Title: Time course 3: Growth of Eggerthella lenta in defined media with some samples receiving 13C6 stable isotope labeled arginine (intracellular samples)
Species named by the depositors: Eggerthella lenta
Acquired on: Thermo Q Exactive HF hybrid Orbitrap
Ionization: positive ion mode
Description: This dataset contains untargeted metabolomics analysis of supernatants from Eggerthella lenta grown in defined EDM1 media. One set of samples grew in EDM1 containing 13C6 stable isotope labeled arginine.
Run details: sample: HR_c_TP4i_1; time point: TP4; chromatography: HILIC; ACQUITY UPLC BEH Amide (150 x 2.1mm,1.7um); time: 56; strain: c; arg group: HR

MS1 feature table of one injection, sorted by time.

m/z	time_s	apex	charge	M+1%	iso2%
159.0267	320	5.4e4	-	-	-
196.1452	320	4.7e4	-	-	-
217.0980	321	6.8e4	-	-	-
198.1599	321	5.7e4	-	-	-
193.9298	321	4.5e4	-	-	-
96.0808	322	5.1e4	-	-	-
135.1018	322	3.9e4	-	-	-
214.0284	323	1.8e5	-	-	-
117.1104	323	4.7e4	-	-	-
302.1964	323	2.0e5	-	-	-
196.1801	323	1.9e5	-	-	-
145.0973	323	1.2e5	-	-	-
150.0584	323	1.0e5	-	-	-
198.1953	323	7.9e4	-	-	-
195.9936	323	3.9e4	-	-	-
258.1703	324	5.8e5	1	11	-
143.9592	324	3.2e5	-	-	-
214.1121	324	2.2e5	-	-	-
214.0638	324	1.5e5	-	-	-
93.0739	324	8.2e4	-	-	-
152.0475	324	7.9e4	-	-	-
146.0272	324	6.7e4	-	-	-
141.1024	324	4.9e4	-	-	-
194.1181	324	4.2e4	-	-	-
171.1128	324	3.9e4	-	-	-
142.0039	324	1.9e5	-	-	-
213.2072	324	1.0e5	-	-	-
182.9776	324	9.7e4	-	-	-
115.0948	324	4.4e4	-	-	-
293.1910	325	1.7e5	2	29	-
585.3753	325	5.5e4	-	-	-
228.2320	325	4.7e4	-	-	-
213.8686	325	4.5e4	-	-	-
127.0728	326	3.4e5	-	-	-
196.1538	326	8.1e4	-	-	-
540.3304	326	5.9e4	-	-	-
85.1323	327	4.5e4	-	-	-
198.1958	328	8.7e4	-	-	-
214.0557	328	4.9e4	-	-	-
392.2465	328	7.4e4	-	-	-
